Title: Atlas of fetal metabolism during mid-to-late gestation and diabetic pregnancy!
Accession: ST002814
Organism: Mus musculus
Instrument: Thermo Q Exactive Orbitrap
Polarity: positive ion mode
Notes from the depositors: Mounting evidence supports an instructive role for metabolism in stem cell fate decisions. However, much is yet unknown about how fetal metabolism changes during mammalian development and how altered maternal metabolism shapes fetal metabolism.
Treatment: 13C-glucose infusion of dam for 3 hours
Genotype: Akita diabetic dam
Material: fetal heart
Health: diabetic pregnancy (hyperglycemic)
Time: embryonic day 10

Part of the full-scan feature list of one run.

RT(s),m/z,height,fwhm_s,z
562,104.1199,7.8e4,13,-
562,212.1063,6.0e4,43,-
562,205.0822,5.7e4,17,-
562,430.8620,5.1e4,36,-
562,528.8392,4.9e4,30,-
562,104.0786,3.7e4,10,-
562,536.8200,3.6e4,27,-
562,188.0321,3.2e4,17,-
562,460.8245,2.4e4,27,-
562,249.0465,2.2e4,27,-
562,540.8342,2.1e4,30,-
562,634.7965,2.0e4,27,-
562,500.0234,1.9e4,17,-
562,176.1032,1.3e4,13,-
562,545.0449,1.2e4,13,-
562,280.0706,1.2e4,17,-
562,480.9369,1.2e4,13,-
562,578.7752,1.1e4,17,-
562,656.7771,1.1e4,20,-
562,225.0162,1.0e4,13,-
562,316.9200,7.3e3,13,-
562,244.8804,6.8e3,13,-
565,261.0372,1.5e5,20,1
565,171.0056,9.2e4,17,-
565,283.0191,7.5e4,23,1
565,184.0356,5.8e4,24,-
565,267.0572,3.5e4,20,-
565,264.0473,3.1e4,17,-
565,436.8791,2.8e4,27,-
565,174.0157,2.3e4,17,-
565,205.1550,2.3e4,24,-
565,192.9877,2.0e4,17,-
565,676.7524,1.9e4,20,-
565,284.0838,1.7e4,20,-
565,289.0390,1.7e4,17,-
565,281.0737,1.6e4,20,-
565,286.0291,1.6e4,20,-
565,469.0501,1.3e4,13,-
565,557.8602,1.1e4,20,-
565,648.7982,1.1e4,23,-
565,554.8170,1.0e4,17,-
565,562.8156,8.3e3,17,-
565,226.1077,7.4e3,40,-
568,256.9280,7.7e4,40,-
568,358.8762,7.3e4,24,-
568,209.9931,6.2e4,17,-
568,338.9020,4.2e4,27,-
568,192.9664,3.0e4,17,-
568,228.1234,2.7e4,153,-
568,214.9481,2.2e4,17,-
568,273.9544,2.2e4,40,-
568,265.1120,2.2e4,33,-
568,436.8662,2.0e4,24,-
568,380.1126,1.6e4,13,-
568,534.8572,1.5e4,27,-
568,256.8992,1.4e4,30,-
568,199.0355,1.2e4,33,-
568,276.0474,1.0e4,17,-
568,296.0118,9.5e3,20,-
568,219.0057,9.4e3,13,-
568,550.8214,9.2e3,13,-
568,201.0621,9.2e3,13,-
568,668.7721,7.3e3,13,-
572,408.1074,2.8e5,20,1
572,411.1176,6.8e4,17,-
572,240.9252,6.4e4,68,-
572,278.9100,6.4e4,23,-
572,273.0371,6.3e4,20,1
572,337.1719,5.6e4,23,1
572,291.0478,3.7e4,20,-
572,313.0297,2.8e4,20,-
572,478.8355,2.1e4,23,-
572,308.0743,2.0e4,17,-
572,404.1124,2.0e4,24,-
572,343.1922,1.7e4,20,-
572,357.9341,1.6e4,77,-
572,460.8677,1.1e4,17,-
572,452.8424,1.0e4,17,-
572,570.7949,9.2e3,17,-
572,416.8728,9.2e3,24,-
572,330.0733,8.0e3,24,-
572,340.1820,7.7e3,14,-
575,191.0665,1.5e5,20,-
575,212.1287,1.0e5,73,1
575,353.1195,2.2e4,14,-
575,373.9116,2.0e4,68,-
575,303.0477,1.8e4,33,-
575,687.0215,1.3e4,16,-
575,162.0399,1.3e4,23,-
575,684.2562,1.3e4,20,-
575,231.0113,1.2e4,37,-
575,113.1079,1.2e4,195,-
575,275.9347,1.1e4,87,-
578,405.0097,1.8e5,16,1
578,291.1301,1.6e5,16,1
578,587.0994,1.0e5,16,1
578,590.1096,9.0e4,20,1
578,212.1059,8.7e4,37,-
578,226.0560,5.6e4,23,-
578,589.0450,4.7e4,20,1
578,186.0165,4.5e4,16,-
578,665.0400,3.8e4,17,1
578,589.1062,3.8e4,16,-
578,212.1090,3.1e4,54,-
578,212.0747,3.1e4,50,-
578,502.9868,3.0e4,20,-
578,376.0912,2.4e4,30,1
578,189.1349,2.1e4,26,-
578,217.1072,2.0e4,446,-
578,212.1120,1.7e4,124,-
578,428.0797,1.7e4,13,-
578,591.0517,1.5e4,13,-
578,300.1921,1.5e4,20,-
578,592.0550,1.4e4,13,-
578,278.0193,1.4e4,13,-
578,567.0627,1.4e4,13,-
578,595.0646,1.3e4,13,-
578,185.0196,1.2e4,20,-
578,247.1291,1.2e4,17,-
578,183.0293,1.2e4,13,-
578,379.1010,1.1e4,27,-
578,240.0715,1.1e4,20,-
578,318.1299,9.9e3,20,-
578,205.1187,9.7e3,58,-
578,378.0975,9.7e3,37,-
578,382.1107,9.6e3,17,-
578,141.1025,9.6e3,14,-
578,88.0585,8.4e3,13,-
578,186.1127,8.1e3,319,-
578,146.1178,7.0e3,26,-
582,175.1444,2.7e5,20,1
582,422.0363,1.6e5,20,1
582,420.1075,1.2e5,20,1
582,212.0848,1.0e5,152,-
582,605.9805,8.8e4,20,1
582,212.0638,8.0e4,40,-
582,725.9261,7.8e4,20,1
582,273.1481,6.5e4,23,-
582,212.1372,3.1e4,33,-
582,366.0969,2.6e4,17,-
582,117.1027,2.5e4,30,-
582,348.0706,2.5e4,27,-
582,212.0787,2.3e4,57,-
582,719.0913,2.1e4,20,-
582,195.0882,2.1e4,166,-
582,318.1775,2.1e4,17,-
582,823.9047,2.0e4,20,-
582,508.0430,1.6e4,17,-
582,408.0199,1.6e4,13,-
582,839.8821,1.5e4,17,-
582,254.0873,1.5e4,23,-
582,425.0463,1.4e4,17,-
582,426.9918,1.4e4,20,-
582,244.1181,1.3e4,147,-
582,222.0611,1.2e4,13,-
582,278.2117,1.1e4,320,-
582,169.1339,1.0e4,388,-
582,333.0866,8.2e3,64,-
582,218.1389,8.0e3,164,-
582,249.1965,7.1e3,58,-
582,213.1237,6.6e3,51,-
585,529.9872,2.0e5,27,1
585,525.0302,1.5e5,20,1
585,100.1127,1.1e5,34,-
585,529.9705,8.8e4,23,1
585,627.9482,8.0e4,27,1
585,136.0620,4.8e4,48,-
585,212.1749,4.7e4,61,-
585,242.6421,3.8e4,20,-
585,546.9996,3.6e4,23,1
585,586.9771,3.4e4,23,-
585,513.0204,2.9e4,23,-
585,423.1174,2.9e4,17,-
585,643.9276,2.7e4,27,-
585,647.9366,2.3e4,23,-
585,747.9084,2.3e4,30,-
585,567.9702,2.2e4,23,-
585,741.9045,2.1e4,23,-
585,551.9522,2.0e4,34,-
585,545.9593,2.0e4,23,-
585,212.0705,1.9e4,34,-
585,289.1146,1.0e4,13,-
585,257.1688,9.6e3,101,-
585,215.1028,9.2e3,101,-
585,415.2115,8.9e3,118,-
585,589.9519,8.6e3,16,-
585,158.0967,8.5e3,354,-
585,423.1832,8.4e3,23,-
585,288.2535,8.1e3,135,-
585,145.0974,7.8e3,351,-
585,354.2852,6.3e3,30,-
585,107.0708,5.9e3,30,-
588,364.0655,2.5e5,20,1
588,134.1179,2.2e5,23,1
588,319.1139,1.1e5,13,1
588,179.0577,5.5e4,16,-
588,427.0956,5.3e4,20,-
588,183.0404,4.7e4,20,-
588,386.0475,2.9e4,20,-
588,538.0842,2.8e4,17,-
588,139.1232,2.0e4,195,-
588,280.1142,1.8e4,16,-
588,367.0756,1.8e4,16,-
588,180.0610,1.6e4,16,-
588,159.0403,1.5e4,13,-
588,649.9395,1.4e4,23,-
588,321.0584,1.4e4,27,-
588,221.1495,1.2e4,16,-
588,669.9184,1.2e4,17,-
588,152.0567,1.1e4,13,-
588,214.9712,9.2e3,37,-
588,270.0823,9.2e3,23,-
588,201.1127,7.5e3,50,-
588,229.1549,6.6e3,27,-
591,134.0451,1.3e5,20,-
591,178.0543,1.2e5,16,-
591,212.0138,7.6e4,51,-
591,222.1087,6.3e4,16,-
591,199.0326,3.9e4,20,-
591,223.1120,2.7e4,16,-
591,135.0484,2.6e4,20,-
591,768.0338,2.1e4,17,-
591,136.0518,1.8e4,16,-
591,438.1178,1.5e4,17,-
591,247.0939,1.3e4,30,-
591,200.0361,1.3e4,17,-
591,173.1288,1.1e4,84,-
591,111.0922,1.1e4,128,-
591,290.0727,8.8e3,34,-
591,140.0215,7.0e3,37,-
595,261.0373,1.6e5,17,1
595,283.0192,1.4e5,21,1
595,225.0161,9.0e4,17,1
595,284.0839,7.3e4,17,-
595,243.0267,6.9e4,17,-
595,375.1150,6.8e4,17,-
595,744.0834,5.9e4,20,1
595,281.0739,4.6e4,17,-
595,289.0393,3.4e4,21,-
595,267.0572,3.4e4,17,-
595,203.1835,2.3e4,44,-
595,212.0169,1.9e4,24,-
595,231.0365,1.7e4,21,-
595,228.0263,1.7e4,14,-
595,298.9935,1.5e4,14,-
595,249.0467,1.4e4,17,-
595,127.0394,1.3e4,14,-
595,115.1235,1.1e4,87,-
595,246.0368,1.1e4,14,-
595,557.1764,8.6e3,14,-
598,212.0596,8.1e4,37,-
598,211.0355,5.5e4,21,-
598,212.1323,3.7e4,14,-
598,204.1479,3.1e4,24,-
598,316.9613,2.3e4,71,-
598,290.1460,2.0e4,17,-
598,286.0291,1.9e4,21,-
598,402.9782,1.1e4,17,-
598,173.1173,7.7e3,144,-
598,384.2214,7.2e3,24,-
598,173.0812,6.7e3,51,-
598,452.8437,5.6e3,21,-
602,276.1557,1.7e5,21,1
602,304.1617,1.3e5,21,1
602,350.1559,8.8e4,17,1
602,327.0800,7.6e4,17,1
602,277.1032,5.4e4,17,-
602,408.1616,3.2e4,17,-
602,243.0744,2.7e4,31,-
602,351.0689,2.0e4,27,-
602,297.9168,1.9e4,31,-
602,157.0247,1.8e4,17,-
602,203.1407,1.7e4,21,-
602,333.0588,1.6e4,48,-
602,203.2279,1.4e4,17,-
602,298.1376,1.3e4,17,-
602,301.1526,1.1e4,17,-
602,373.0508,8.2e3,21,-
602,452.0135,6.7e3,24,-
605,218.9844,5.9e4,84,-
605,187.0006,5.5e4,24,-
605,203.0070,4.8e4,41,1
605,328.9953,4.2e4,18,-
605,210.0400,2.8e4,17,-
605,212.1380,2.7e4,89,-
605,204.0273,2.6e4,24,-
605,343.0541,2.3e4,17,-
605,208.9827,2.2e4,21,-
605,260.0109,2.0e4,68,-
605,190.0105,1.2e4,21,-
605,171.1380,1.1e4,187,-
605,360.8837,8.9e3,24,-
605,195.9688,6.7e3,21,-
609,404.0257,4.0e4,21,-
609,158.9223,2.5e4,38,-
609,380.8583,1.8e4,54,-
609,262.1392,1.5e4,28,-
609,426.0075,8.5e3,18,-
609,239.9325,8.1e3,18,-
609,211.9929,6.1e3,14,-
612,142.9483,1.6e5,38,-
612,291.0825,1.4e5,18,1
612,192.0506,9.6e4,18,-
612,290.0984,7.4e4,24,-
612,313.0643,5.5e4,18,-
612,336.1402,3.7e4,21,-
612,217.9504,3.1e4,31,-
612,262.9072,3.0e4,31,-
612,164.9303,2.8e4,28,-
612,308.1088,2.7e4,21,-
612,220.9255,2.6e4,31,-
612,300.9839,2.1e4,68,-
612,300.8918,2.1e4,28,-
612,394.1460,1.7e4,14,-
612,201.9731,1.3e4,21,-
612,329.0382,1.3e4,14,-
612,242.9995,1.1e4,21,-
612,330.0733,1.0e4,96,-
612,261.1213,1.0e4,34,-
612,354.0359,9.6e3,21,-
612,244.0340,9.3e3,14,-
612,223.9546,9.1e3,18,-
612,128.9538,8.7e3,18,-
612,353.1555,7.9e3,24,-
612,183.9751,7.7e3,21,-
612,280.9354,7.4e3,21,-
612,278.8808,6.2e3,14,-
612,190.1191,6.2e3,14,-
612,276.9209,5.6e3,18,-
616,340.0811,5.8e4,21,1
616,746.0987,3.5e4,21,1
616,332.0540,2.9e4,81,-
616,395.0869,2.7e4,21,-
616,331.1474,1.1e4,21,-
616,410.0313,1.1e4,108,-
616,379.9163,9.0e3,54,-
616,236.9951,7.7e3,54,-
616,122.0067,7.0e3,14,-
619,254.1614,1.9e4,34,-
619,306.0935,1.4e4,24,-
619,212.0497,1.3e4,24,-
619,221.0176,1.0e4,28,-
619,189.1235,9.9e3,115,-
619,104.0430,6.5e3,40,-
619,184.1813,6.1e3,114,-
623,355.0192,6.5e4,17,-
623,315.1859,5.7e4,20,-
623,238.0383,5.7e4,20,-
623,250.0512,5.6e4,20,-
623,372.0457,2.8e4,17,-
623,224.1860,2.7e4,446,-
623,312.1759,2.3e4,17,-
623,604.1053,2.2e4,17,-
623,146.1655,1.9e4,20,-
623,176.0923,1.8e4,101,-
623,377.0014,1.6e4,13,-
623,342.2024,1.3e4,44,-
623,399.1449,1.1e4,13,-
623,152.1284,9.4e3,193,-
623,186.1491,8.9e3,354,-
623,89.0716,8.8e3,207,-
623,314.1816,6.7e3,21,-
623,124.0415,6.6e3,34,-
623,202.1076,6.5e3,110,-
623,318.1300,6.3e3,17,-
623,92.0713,6.1e3,14,-
626,315.1586,1.2e5,24,1
626,277.1032,7.7e4,17,-
626,558.1607,7.5e4,20,1
626,590.0900,5.6e4,20,1
626,651.1120,4.9e4,17,-
626,657.1251,4.9e4,17,-
626,308.0823,4.8e4,13,-
626,134.9668,4.8e4,20,-
626,212.0113,4.6e4,13,-
626,262.0508,4.4e4,84,-
626,382.2007,3.2e4,17,-
626,749.0818,3.2e4,20,-
626,561.1707,3.2e4,17,-
626,669.0796,3.1e4,17,-
626,564.1806,3.0e4,13,-
626,147.1130,2.7e4,41,-
626,70.5708,2.7e4,13,-
626,212.0758,2.4e4,57,-
626,252.0294,2.3e4,17,-
626,560.1681,2.3e4,17,-
626,212.1352,2.3e4,24,-
626,824.2483,1.9e4,13,-
626,755.0951,1.9e4,17,-
626,293.0019,1.7e4,13,-
626,308.9798,1.7e4,13,-
626,671.0753,1.5e4,13,-
626,217.0070,1.3e4,13,-
626,156.9488,1.2e4,13,-
626,273.9573,1.2e4,20,-
626,232.9849,1.0e4,13,-
626,229.1547,9.8e3,61,-
626,243.1375,9.0e3,38,-
626,423.1835,8.7e3,40,-
626,212.2124,8.2e3,161,-
